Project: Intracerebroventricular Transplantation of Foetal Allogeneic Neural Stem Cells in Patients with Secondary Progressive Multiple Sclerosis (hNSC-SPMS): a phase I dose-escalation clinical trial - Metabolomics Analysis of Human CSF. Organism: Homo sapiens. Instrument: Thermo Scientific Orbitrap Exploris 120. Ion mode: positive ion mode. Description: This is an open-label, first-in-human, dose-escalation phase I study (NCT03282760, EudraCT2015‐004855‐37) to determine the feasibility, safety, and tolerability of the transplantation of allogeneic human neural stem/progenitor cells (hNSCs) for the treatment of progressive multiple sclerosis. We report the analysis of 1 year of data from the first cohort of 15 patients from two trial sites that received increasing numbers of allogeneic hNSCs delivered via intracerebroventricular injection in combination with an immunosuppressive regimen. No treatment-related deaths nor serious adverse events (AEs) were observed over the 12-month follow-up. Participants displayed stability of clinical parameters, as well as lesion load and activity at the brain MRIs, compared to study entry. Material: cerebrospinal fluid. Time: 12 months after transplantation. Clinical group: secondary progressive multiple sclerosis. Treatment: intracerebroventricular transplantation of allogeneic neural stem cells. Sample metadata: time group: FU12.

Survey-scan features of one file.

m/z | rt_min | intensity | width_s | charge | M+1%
764.1599 | 3.06 | 1.5e5 | 2 | 1 | 60
706.1726 | 3.06 | 1.3e5 | 2 | - | -
812.6175 | 3.06 | 1.1e5 | 15 | - | -
589.4291 | 3.06 | 9.8e4 | 2 | 1 | 31
568.1917 | 3.06 | 6.8e4 | 2 | 1 | 34
769.1150 | 3.06 | 5.4e4 | 7 | 1 | 72
113.0711 | 3.06 | 5.4e5 | 1 | - | -
124.0870 | 3.06 | 5.0e5 | 1 | - | -
83.0605 | 3.06 | 3.5e5 | 1 | - | -
794.2071 | 3.06 | 2.4e5 | 3 | 1 | 76
835.1240 | 3.06 | 5.4e4 | 2 | 1 | 71
778.2120 | 3.06 | 7.9e4 | 2 | 1 | 75
171.1492 | 3.06 | 7.7e4 | 22 | - | -
727.1433 | 3.06 | 7.0e4 | 3 | 1 | 64
762.1809 | 3.06 | 6.7e4 | 3 | 1 | 75
671.2210 | 3.06 | 5.3e4 | 2 | - | -
672.2218 | 3.06 | 4.7e4 | 1 | - | -
103.9555 | 3.07 | 3.1e5 | 4 | - | -
783.1674 | 3.07 | 2.6e5 | 2 | 1 | 64
111.0204 | 3.07 | 1.3e5 | 18 | - | -
665.1198 | 3.07 | 5.5e4 | 1 | - | -
905.0802 | 3.07 | 4.2e4 | 2 | 1 | 89
545.4028 | 3.07 | 9.9e4 | 2 | 1 | 34
540.4477 | 3.07 | 6.1e4 | 1 | - | -
105.9537 | 3.08 | 1.5e5 | 12 | - | -
858.2072 | 3.08 | 6.4e4 | 11 | - | -
216.9227 | 3.08 | 2.4e5 | 12 | - | -
659.2881 | 3.08 | 4.6e4 | 1 | - | -
809.0847 | 3.08 | 4.5e4 | 9 | 1 | 47
614.1431 | 3.09 | 3.6e5 | 2 | 1 | 49
501.3765 | 3.09 | 1.4e5 | 2 | 1 | 28
838.8389 | 3.09 | 8.1e4 | 5 | - | -
496.4211 | 3.09 | 4.8e4 | 1 | - | -
110.0202 | 3.09 | 5.0e5 | 22 | - | -
695.0966 | 3.09 | 1.6e5 | 2 | 1 | 60
110.5219 | 3.09 | 5.5e4 | 6 | - | -
796.0769 | 3.10 | 6.8e4 | 11 | - | -
387.1326 | 3.10 | 2.9e5 | 1 | 1 | 23
457.3502 | 3.10 | 1.9e5 | 2 | - | -
369.1219 | 3.10 | 1.1e5 | 1 | - | -
431.9173 | 3.10 | 7.8e4 | 11 | 1 | 46
325.2714 | 3.10 | 6.0e4 | 5 | - | -
597.1168 | 3.11 | 1.2e5 | 3 | - | -
598.1169 | 3.11 | 8.8e4 | 1 | 1 | 49
362.3031 | 3.11 | 7.6e4 | 1 | - | -
522.2045 | 3.11 | 7.3e4 | 2 | - | -
449.1137 | 3.11 | 6.7e4 | 1 | - | -
431.3844 | 3.11 | 6.2e4 | 2 | - | -
192.1508 | 3.11 | 5.3e4 | 1 | - | -
141.9587 | 3.11 | 5.1e4 | 11 | - | -
181.0711 | 3.11 | 4.4e4 | 1 | - | -
181.1587 | 3.11 | 4.3e4 | 1 | - | -
209.1536 | 3.11 | 5.2e5 | 1 | 1 | 14
840.1579 | 3.11 | 4.3e5 | 2 | 1 | 64
83.0605 | 3.11 | 4.1e5 | 2 | - | -
124.0870 | 3.11 | 3.9e5 | 2 | - | -
244.1907 | 3.11 | 3.8e5 | 1 | 1 | 17
208.1696 | 3.11 | 3.3e5 | 2 | 1 | 16
376.3186 | 3.11 | 3.1e5 | 2 | 1 | 24
413.3238 | 3.11 | 2.9e5 | 2 | 1 | 23
250.1778 | 3.11 | 2.8e5 | 2 | 1 | 12
198.1852 | 3.11 | 2.5e5 | 1 | - | -
503.1224 | 3.11 | 2.1e5 | 1 | 1 | 22
173.1324 | 3.11 | 2.1e5 | 1 | - | -
515.1024 | 3.11 | 2.1e5 | 2 | 1 | 38
191.1430 | 3.11 | 2.0e5 | 1 | - | -
266.1727 | 3.11 | 1.4e5 | 1 | - | -
476.2962 | 3.11 | 1.3e5 | 1 | 1 | 30
209.1774 | 3.11 | 1.3e5 | 2 | - | -
237.0801 | 3.11 | 1.2e5 | 1 | - | -
424.2825 | 3.11 | 1.2e5 | 1 | 1 | 21
101.0711 | 3.11 | 1.1e5 | 2 | - | -
221.1750 | 3.11 | 1.0e5 | 1 | - | -
170.0964 | 3.11 | 1.0e5 | 22 | - | -
498.1666 | 3.11 | 9.9e4 | 1 | - | -
354.3367 | 3.11 | 9.3e4 | 1 | - | -
163.1481 | 3.11 | 8.6e4 | 1 | - | -
163.0978 | 3.11 | 7.8e4 | 2 | - | -
567.1158 | 3.11 | 7.3e4 | 1 | - | -
228.9557 | 3.11 | 6.2e4 | 11 | - | -
406.2930 | 3.11 | 6.2e4 | 1 | - | -
805.1211 | 3.11 | 4.9e4 | 1 | 1 | 74
868.1899 | 3.11 | 4.6e4 | 1 | - | -
544.2840 | 3.11 | 4.4e4 | 2 | - | -
87.0918 | 3.12 | 1.8e5 | 2 | - | -
182.9851 | 3.12 | 1.2e5 | 14 | - | -
676.8649 | 3.12 | 5.0e4 | 5 | - | -
312.3626 | 3.12 | 4.8e4 | 13 | - | -
628.1200 | 3.12 | 4.5e4 | 2 | - | -
112.1122 | 3.12 | 4.3e4 | 6 | - | -
447.0997 | 3.12 | 5.2e5 | 2 | 1 | 32
429.0888 | 3.12 | 3.3e5 | 2 | 1 | 26
88.0758 | 3.12 | 6.6e4 | 11 | - | -
537.0693 | 3.12 | 6.4e4 | 2 | 1 | 47
469.0813 | 3.13 | 1.6e5 | 2 | 1 | 24
103.9555 | 3.13 | 2.9e5 | 7 | - | -
102.1279 | 3.14 | 2.4e5 | 24 | - | -
369.2976 | 3.14 | 2.2e5 | 2 | - | -
217.1046 | 3.14 | 8.1e4 | 22 | - | -
124.0871 | 3.14 | 2.9e5 | 2 | - | -
